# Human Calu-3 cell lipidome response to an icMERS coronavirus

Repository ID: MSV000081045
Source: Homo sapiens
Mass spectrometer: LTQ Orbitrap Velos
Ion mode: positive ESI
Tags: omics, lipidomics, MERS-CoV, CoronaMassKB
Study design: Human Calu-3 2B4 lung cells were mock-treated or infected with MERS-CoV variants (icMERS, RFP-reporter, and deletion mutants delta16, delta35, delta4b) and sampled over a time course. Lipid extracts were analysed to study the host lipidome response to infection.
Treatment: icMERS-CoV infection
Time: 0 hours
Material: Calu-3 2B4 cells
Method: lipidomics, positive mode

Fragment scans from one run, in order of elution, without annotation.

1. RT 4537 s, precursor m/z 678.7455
662.5317 [1268], 661.5734 [1832],
623.5020 [1116], 622.7934 [216],
619.4958 [493], 357.4107 [10000],
356.4135 [9424]

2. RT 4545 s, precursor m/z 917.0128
908.2674 [331], 900.1340 [10000],
898.9912 [3563], 887.4515 [450],
881.7770 [721], 881.0544 [819],
879.3194 [306], 859.2639 [4639],
857.8673 [1873], 856.8078 [2109],
832.7108 [515], 831.8131 [614],
829.7525 [413], 815.0251 [361],
813.8232 [300], 799.1652 [386],
792.6938 [627], 785.8940 [276],
783.7600 [718], 782.7764 [499],
777.0032 [295], 754.6831 [268],
723.3477 [334], 704.7418 [478],
661.4334 [475], 645.7587 [275],
617.7888 [605], 616.0086 [297],
612.6153 [360], 603.6885 [696],
592.8469 [330], 591.7611 [573],
590.7845 [269], 563.6265 [443],
557.4995 [281], 237.8561 [280]

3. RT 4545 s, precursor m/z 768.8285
768.8312 [10000], 710.9165 [325],
709.5141 [311], 627.5320 [377],
624.8139 [57], 605.5475 [176],
585.5314 [70], 563.5440 [139],
523.4699 [54], 516.8880 [123],
495.4428 [52], 398.9963 [244],
341.3043 [242], 184.0734 [1832],
167.9798 [74], 164.0088 [150],
146.9818 [309], 125.0002 [52],
123.1165 [58], 120.9662 [71],
109.1006 [65], 95.0852 [101]

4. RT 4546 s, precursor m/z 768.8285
751.6329 [1143], 750.6858 [1131],
732.7398 [245], 726.6513 [296],
725.6176 [1126], 710.7991 [4669],
709.5321 [6679], 628.5471 [521],
627.5896 [10000], 585.6072 [342],
563.5254 [216], 551.6313 [219],
537.5858 [226], 523.5647 [993],
509.4921 [439], 495.5017 [846],
184.0836 [823]

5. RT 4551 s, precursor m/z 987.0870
970.8994 [1643], 969.9945 [10000],
969.0096 [9718], 955.3569 [699],
952.1047 [879], 948.1028 [540],
943.0479 [967], 932.5777 [612],
929.2328 [1568], 927.8477 [1078],
926.8662 [2100], 924.4919 [926],
912.8250 [1450], 902.7361 [1195],
901.8754 [535], 899.1178 [1043],
883.4146 [557], 873.3397 [600],
869.3814 [691], 844.6740 [548],
825.0356 [606], 783.6721 [705],
782.7252 [1376], 715.8651 [881],
689.8735 [992], 687.6855 [7359],
685.9325 [909], 663.7819 [772],
659.7609 [1067], 647.2502 [559],
631.7958 [673], 603.6421 [3201],
575.7584 [822], 455.3771 [496],
352.3626 [557], 237.3004 [637]

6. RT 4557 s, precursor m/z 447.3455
431.1722 [285], 429.3430 [717],
307.1367 [4402], 289.0788 [10000],
287.7576 [220], 166.9619 [206],
148.9317 [1133], 141.0250 [8867],
99.0224 [2225], 85.0479 [2771]

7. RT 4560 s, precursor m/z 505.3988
497.5436 [589], 496.8916 [2423],
489.2211 [232], 488.4378 [2474],
487.4744 [10000], 486.5590 [734],
478.0704 [282], 470.3431 [448],
469.5634 [500], 463.3922 [244],
462.4447 [271], 461.3856 [632],
448.2288 [346], 447.3838 [1597],
445.2771 [1998], 443.4972 [892],
442.6868 [271], 434.3593 [247],
431.3206 [493], 429.2347 [247],
421.2747 [245], 420.2371 [429],
418.2348 [349], 417.2936 [378],
411.4140 [411], 405.3886 [235],
373.4141 [268], 370.8549 [232],
367.2951 [248], 351.3085 [236],
349.2375 [276], 345.3571 [229],
291.2196 [245], 269.1918 [336],
187.0852 [265], 179.1483 [439]

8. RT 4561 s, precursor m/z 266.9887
250.2569 [660], 249.1822 [10000],
248.1922 [2903], 239.1943 [662],
238.1883 [455], 231.1441 [1345],
225.1777 [731], 224.0828 [870],
223.1208 [367], 221.1299 [846],
211.1774 [1060], 209.1626 [1395],
207.9669 [451], 207.0594 [2209],
206.1567 [647], 205.1977 [382],
203.1547 [886], 193.1538 [768],
191.1552 [633], 183.1009 [381],
179.1207 [663], 178.0790 [327],
169.9845 [313], 168.9993 [3108],
167.1143 [315], 165.1723 [550],
163.1012 [353], 153.1347 [314],
151.1519 [311], 138.9568 [495],
123.0393 [3164], 121.0592 [569],
109.0688 [491], 99.1246 [565],
97.0696 [311], 95.0924 [312]

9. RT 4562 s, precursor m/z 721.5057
704.6415 [733], 703.6499 [1554],
702.8884 [739], 685.6974 [234],
677.6540 [209], 663.5771 [503],
662.6736 [208], 661.5353 [1085],
647.6016 [244], 633.5967 [272],
597.4599 [316], 580.6733 [206],
357.4073 [6665], 356.4009 [10000],
184.0092 [1536]

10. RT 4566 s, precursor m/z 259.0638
242.2524 [3931], 241.1915 [10000],
240.2971 [1462], 231.2469 [1345],
227.2698 [555], 223.1417 [1047],
217.0658 [8599], 215.1688 [1465],
213.1080 [1332], 203.1989 [1730],
200.0950 [811], 199.1403 [5278],
198.2475 [1588], 196.1437 [1026],
187.8938 [595], 185.2237 [2080],
183.1657 [552], 177.2115 [580],
175.0823 [819], 173.1084 [916],
163.2000 [594], 161.1171 [635],
159.0267 [608], 156.9726 [4204],
147.0708 [948], 146.0932 [816],
145.1924 [696], 142.1121 [567],
140.1258 [883], 139.1532 [701],
135.0647 [1010], 123.0701 [2185],
121.0839 [1722], 109.0769 [932],
90.0704 [619], 69.0409 [603]

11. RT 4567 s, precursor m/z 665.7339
665.7360 [10000], 647.7261 [625],
646.7230 [936], 595.6586 [248],
594.6586 [89], 577.6473 [1410],
576.6440 [515], 357.3923 [74],
356.3888 [297], 353.3972 [602],
352.3938 [2314], 339.3817 [1094],
338.3782 [1456], 324.3611 [73],
283.3190 [811], 282.3158 [1529]

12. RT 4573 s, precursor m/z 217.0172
200.0160 [214], 199.0670 [3936],
198.2326 [524], 189.1846 [544],
175.0125 [1445], 174.0370 [227],
173.0233 [3120], 157.9494 [861],
157.0206 [10000], 156.1819 [656],
155.0852 [1974], 147.1727 [224],
145.1326 [271], 129.0342 [250],
121.1290 [205], 114.9751 [823],
114.0732 [616], 113.0994 [220],
111.0492 [667]

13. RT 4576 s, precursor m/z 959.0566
951.1110 [470], 942.8249 [498],
942.1778 [10000], 941.3040 [8968],
924.2023 [468], 923.2396 [552],
900.9890 [2978], 899.8667 [1775],
898.7288 [1952], 884.9809 [443],
798.9138 [462], 796.6776 [523],
764.9142 [628], 687.9120 [508],
675.9661 [742], 659.8339 [1796],
647.9177 [746], 646.8682 [3696],
631.6785 [1168], 605.6871 [455],
603.6597 [772], 577.6121 [505],
576.5862 [663]

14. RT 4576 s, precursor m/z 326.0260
266.9895 [10000], 266.0060 [3982],
265.0048 [253], 248.9736 [218],
224.9790 [5635], 223.9783 [1213],
222.9938 [703]

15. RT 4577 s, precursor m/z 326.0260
309.2536 [3359], 308.1975 [9316],
307.2111 [7891], 298.2763 [402],
297.3248 [463], 291.1935 [539],
290.2964 [723], 289.2538 [1594],
284.1894 [1019], 283.3284 [1674],
281.1615 [733], 280.1599 [1010],
268.1502 [1466], 267.1465 [5039],
265.9952 [10000], 265.1100 [2717],
263.0720 [858], 252.1242 [367],
251.1494 [861], 250.2405 [466],
248.0791 [433], 239.1625 [414],
237.1611 [844], 212.0087 [439],
211.1931 [448], 183.0237 [388],
181.0482 [682], 179.1766 [477],
177.1123 [471], 165.1033 [382],
153.1770 [436], 151.0723 [695],
139.0104 [414], 123.0321 [716],
109.0332 [395], 86.0307 [1008]

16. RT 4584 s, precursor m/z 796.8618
796.8618 [10000], 737.5474 [71],
551.5013 [51], 523.4705 [113],
184.0734 [803], 146.9817 [119]

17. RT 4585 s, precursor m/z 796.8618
780.8065 [1295], 779.7422 [2492],
778.7635 [2119], 754.6785 [791],
753.6627 [1248], 738.6693 [4105],
737.6082 [10000], 655.6560 [2514],
551.5692 [4101], 537.6554 [2717],
523.5257 [6157], 184.0056 [1538]

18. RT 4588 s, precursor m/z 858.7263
849.9055 [298], 841.7828 [2138],
840.8871 [2671], 840.1733 [753],
824.1054 [304], 822.9434 [606],
815.0128 [542], 801.1602 [895],
800.4163 [645], 799.6469 [986],
798.7915 [1071], 796.9815 [302],
784.7969 [215], 773.7072 [553],
727.5817 [249], 717.8520 [220],
690.6659 [208], 675.7296 [365],
673.6747 [344], 659.8873 [336],
622.8667 [1400], 603.5024 [329],
602.5651 [517], 601.7831 [548],
594.6044 [310], 587.7440 [234],
574.8520 [778], 573.8828 [399],
504.4099 [583], 478.4228 [471],
474.4894 [240], 184.9700 [363],
183.9781 [10000]

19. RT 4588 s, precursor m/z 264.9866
264.9866 [3938], 251.9831 [326],
247.9721 [312], 241.9873 [461],
224.9791 [758], 223.9781 [3765],
222.9767 [10000], 221.9927 [1221]

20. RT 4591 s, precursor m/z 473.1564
417.2190 [10000], 381.4222 [316],
363.1702 [376], 361.1573 [2881],
279.2194 [264], 257.1332 [242],
237.0828 [5449], 223.2315 [259],
220.1639 [239], 209.0803 [353],
207.1016 [297], 195.0360 [9946],
184.9854 [336], 153.0421 [277],
122.0701 [219], 116.9676 [865],
103.0752 [1371], 98.0996 [236]

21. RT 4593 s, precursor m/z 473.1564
456.3683 [690], 455.3542 [2600],
454.3854 [1029], 437.2123 [222],
429.3081 [309], 427.3087 [270],
417.1701 [7095], 415.2648 [1012],
414.2690 [274], 413.2179 [853],
399.3227 [404], 387.9172 [322],
385.2577 [260], 361.3664 [294],
311.2355 [259], 237.0296 [10000],
194.9254 [1321]

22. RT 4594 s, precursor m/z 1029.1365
1012.1532 [10000], 1011.1415 [5462],
998.9151 [1239], 996.7715 [718],
986.4557 [637], 972.4504 [719],
971.5336 [1678], 970.0604 [2723],
969.0552 [5557], 965.7349 [700],
957.8896 [910], 954.7833 [599],
944.5769 [2713], 943.5110 [1575],
939.9451 [643], 938.9421 [568],
932.1773 [678], 926.4918 [716],
905.7855 [593], 869.7042 [670],
848.6292 [724], 809.1259 [623],
787.7807 [595], 783.8575 [621],
764.0996 [607], 757.7542 [1100],
753.6162 [675], 744.9093 [625],
723.6429 [595], 673.6418 [1192],
623.0387 [725], 617.2018 [872],
605.7161 [626], 599.5248 [677],
390.1539 [644], 314.7895 [553]

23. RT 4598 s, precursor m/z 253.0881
236.1980 [1509], 235.2105 [8413],
234.2654 [232], 225.2389 [515],
217.2303 [944], 211.0081 [10000],
209.1872 [315], 207.2394 [441],
197.2061 [380], 196.1644 [2126],
195.0370 [1935], 194.1245 [529],
193.0013 [5151], 181.1273 [306],
179.2229 [457], 178.1562 [480],
177.1109 [353], 175.1299 [245],
168.9896 [1057], 151.0204 [345],
139.1211 [210], 138.1354 [718],
137.1446 [428], 125.1339 [313],
123.0772 [454], 121.0803 [209],
97.1246 [290], 59.0279 [691]

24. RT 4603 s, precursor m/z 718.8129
718.8156 [10000], 577.5205 [79],
184.0733 [1550]

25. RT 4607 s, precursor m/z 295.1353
278.3151 [1212], 277.2340 [10000],
276.2151 [1086], 267.2458 [514],
266.2730 [328], 259.2825 [744],
253.2051 [1103], 252.2224 [911],
250.2016 [245], 249.2848 [689],
239.1589 [412], 237.0958 [3589],
236.0252 [859], 235.1195 [2349],
234.2126 [580], 233.2402 [432],
231.2570 [370], 225.1401 [334],
221.2343 [743], 217.2350 [269],
207.1382 [1567], 203.2517 [293],
197.2050 [534], 193.2101 [695],
182.9807 [349], 181.1222 [470],
179.0984 [1743], 177.1379 [292],
163.1497 [292], 159.1464 [446],
149.1556 [732], 137.0354 [564],
123.1300 [951], 109.0969 [313],
97.0351 [297], 95.1222 [249]

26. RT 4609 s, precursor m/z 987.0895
987.0825 [10000], 970.1047 [3369],
969.1161 [2205], 957.3978 [324],
956.0081 [405], 951.0865 [537],
943.7202 [227], 942.5760 [518],
940.4507 [264], 929.3103 [645],
927.7737 [217], 926.9744 [466],
926.2397 [245], 914.4451 [242],
913.2613 [256], 912.5073 [254],
905.6445 [184], 904.8447 [371],
902.4174 [511], 899.9321 [242],
898.0090 [282], 881.3299 [211],
867.8583 [337], 846.8477 [226],
841.2181 [377], 824.8715 [430],
783.6607 [399], 782.7740 [274],
769.8472 [219], 713.8038 [262],
687.8127 [806], 685.7196 [469],
669.7990 [180], 653.6357 [282],
603.8473 [286], 532.5996 [182]

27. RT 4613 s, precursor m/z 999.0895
982.1162 [10000], 981.0301 [7834],
964.2037 [742], 963.3115 [3736],
962.2045 [587], 955.9618 [608],
954.8538 [855], 941.2212 [1033],
939.8284 [2062], 938.8981 [3177],
937.8901 [668], 937.1818 [774],
924.8008 [1391], 915.4300 [705],
914.4035 [1180], 910.9498 [846],
881.8867 [598], 866.6110 [605],
859.2925 [689], 856.9543 [650],
853.8666 [756], 840.2211 [573],
829.4167 [1193], 807.8487 [544],
796.1799 [489], 771.2090 [940],
763.5187 [526], 747.1577 [528],
729.7280 [519], 721.8814 [497],
714.4833 [714], 687.7508 [615],
685.7927 [581], 645.7509 [674],
511.4393 [655], 463.3890 [581]

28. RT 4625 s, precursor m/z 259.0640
242.0913 [2896], 241.1187 [6636],
240.2993 [2396], 231.1546 [1788],
227.2177 [320], 225.1752 [337],
223.1147 [1394], 217.8562 [376],
217.0841 [10000], 216.0761 [815],
215.1224 [1843], 214.1429 [298],
213.1326 [867], 202.9399 [914],
201.0982 [1927], 200.1459 [710],
199.0446 [3298], 198.2221 [1763],
189.1106 [808], 187.1396 [891],
185.1866 [1290], 183.0122 [293],
177.0745 [1416], 175.1146 [1599],
174.0473 [1168], 173.1128 [557],
163.0692 [1069], 161.1662 [385],
156.9604 [4187], 155.0941 [466],
151.0284 [691], 136.9999 [573],
133.0328 [516], 128.9397 [354],
123.1320 [365], 121.1052 [376]

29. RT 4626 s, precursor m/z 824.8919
825.3652 [65], 825.2968 [63],
825.2260 [65], 825.1545 [65],
824.8936 [10000], 824.6393 [54],
824.5082 [86], 824.4404 [55],
823.8815 [2052]

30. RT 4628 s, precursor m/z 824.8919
807.9158 [2197], 806.8123 [1699],
766.9340 [4411], 765.7018 [4939],
614.8292 [1458], 551.6456 [10000],
523.6281 [1377]

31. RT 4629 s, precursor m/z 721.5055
612.1216 [584], 590.2412 [618],
576.8039 [574], 549.6258 [676],
521.5832 [1965], 371.0363 [576],
339.3847 [646], 329.2678 [522],
310.3478 [804], 282.8009 [583],
269.3369 [521], 247.2052 [962],
204.0376 [657], 186.0794 [755],
185.0769 [2004], 184.0733 [10000],
157.1669 [555], 133.0868 [687],
123.1030 [562], 95.0859 [1152]

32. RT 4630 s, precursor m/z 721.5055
705.6333 [10000], 704.7448 [6586],
703.7818 [2078], 687.4736 [1185],
679.7188 [1675], 678.8456 [480],
677.7920 [503], 665.1836 [1451],
664.5751 [1599], 663.4869 [3811],
662.5192 [2333], 661.6710 [745],
648.7499 [724], 638.2985 [541],
637.3512 [1592], 636.6107 [843],
625.6372 [463], 605.7836 [564],
599.6793 [4638], 598.6040 [607],
589.7932 [498], 577.7953 [914],
549.7119 [1444], 548.8578 [562],
537.6918 [446], 528.6252 [476],
522.7142 [443], 521.8076 [2074],
520.7819 [765], 496.4106 [457],
483.5701 [482], 470.8889 [599],
441.5019 [767], 364.3563 [3416],
359.3326 [948], 183.9780 [1007]

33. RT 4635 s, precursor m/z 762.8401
607.3900 [356], 356.3885 [4102],
186.0777 [619], 185.0770 [1655],
184.0733 [10000], 100.1118 [1957]

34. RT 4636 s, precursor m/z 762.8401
745.7759 [304], 744.6758 [324],
663.4901 [1021], 356.4055 [10000],
185.0602 [269], 183.9935 [1103]

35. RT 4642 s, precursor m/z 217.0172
200.1091 [454], 199.1025 [3101],
189.1281 [460], 182.0378 [213],
180.8117 [635], 176.0266 [330],
175.1893 [750], 174.1537 [650],
173.0036 [2688], 161.1545 [560],
158.0166 [723], 157.1143 [10000],
155.0553 [1882], 147.1406 [424],
142.0876 [212], 133.0253 [207],
125.0622 [258], 115.1243 [799],
114.1446 [367], 111.0144 [429],
83.0817 [263], 59.0660 [2380]

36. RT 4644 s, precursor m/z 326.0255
309.1991 [3723], 308.1417 [9224],
307.1912 [9766], 291.1716 [444],
290.1952 [1355], 289.2475 [1249],
284.2512 [1766], 282.3030 [432],
281.1271 [1006], 270.2546 [603],
268.1755 [2479], 267.1057 [4546],
265.9547 [10000], 265.1201 [1940],
264.1954 [918], 263.2290 [761],
252.1837 [679], 251.1458 [621],
250.0703 [594], 244.1166 [470],
238.1151 [617], 237.1182 [1243],
235.2133 [432], 233.0925 [479],
211.1465 [491], 209.0773 [828],
194.1216 [471], 193.1411 [815],
183.1736 [747], 182.0275 [597],
181.1127 [1335], 180.0623 [516],
179.0756 [701], 151.0917 [601],
138.1311 [754], 123.0729 [777]

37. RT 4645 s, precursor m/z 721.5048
704.6115 [2604], 703.7113 [9068],
702.7839 [3513], 685.7981 [1449],
685.1677 [1375], 679.3787 [1311],
676.9192 [1000], 663.9993 [2110],
663.2926 [1860], 662.6718 [804],
661.9745 [926], 661.3312 [4190],
658.6342 [814], 647.5667 [1278],
639.3367 [1500], 637.5090 [894],
636.6772 [2036], 617.5310 [941],
597.6570 [1881], 593.6865 [928],
581.3177 [875], 577.8035 [965],
567.7905 [968], 566.8051 [810],
562.8716 [965], 550.8405 [1917],
535.4830 [846], 531.5431 [753],
491.5469 [815], 454.7430 [836],
437.2708 [887], 433.3207 [789],
356.4052 [1757], 300.3330 [1092],
185.1313 [934], 184.0013 [10000]

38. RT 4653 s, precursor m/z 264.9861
248.1993 [579], 247.2455 [10000],
246.1830 [2104], 236.2744 [613],
229.1409 [1829], 223.1926 [1241],
221.2163 [435], 219.1680 [699],
218.2763 [270], 209.2540 [581],
208.1618 [421], 207.0354 [1796],
206.1202 [477], 205.1209 [1637],
204.1220 [701], 193.1138 [296],
191.0687 [534], 187.1210 [297],
180.9558 [1489], 177.0706 [948],
167.0813 [460], 165.0758 [566],
153.1306 [489], 151.1859 [525],
149.0959 [515], 137.0325 [600],
135.0899 [790], 133.1179 [269],
127.0210 [300], 125.0570 [452],
123.0505 [400], 111.0450 [316],
109.1240 [335], 97.0736 [395],
95.0754 [429], 81.0281 [587]

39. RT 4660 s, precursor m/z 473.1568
417.2193 [10000], 414.8988 [408],
385.2390 [317], 361.1578 [3984],
305.0911 [554], 297.1770 [302],
296.9443 [437], 273.9774 [367],
267.1174 [357], 237.0832 [5581],
209.0767 [402], 195.0363 [9219],
192.2317 [387], 191.0247 [292],
190.8879 [316], 139.0714 [344],
125.0880 [278], 118.0198 [264],
116.9682 [845], 113.9699 [312],
107.9667 [497], 104.9923 [1016],
103.0754 [1251], 100.1112 [300]

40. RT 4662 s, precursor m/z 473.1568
456.2361 [752], 455.3996 [2715],
454.3959 [843], 438.4785 [322],
437.4628 [208], 436.5224 [349],
431.4658 [272], 429.4200 [258],
417.2781 [6587], 415.2005 [1036],
414.1833 [437], 413.2340 [956],
391.0127 [292], 388.1808 [270],
385.2097 [331], 361.3815 [253],
359.2466 [288], 290.9447 [292],
253.1702 [265], 237.0708 [10000],
236.2755 [225], 197.0963 [222],
195.0385 [901]
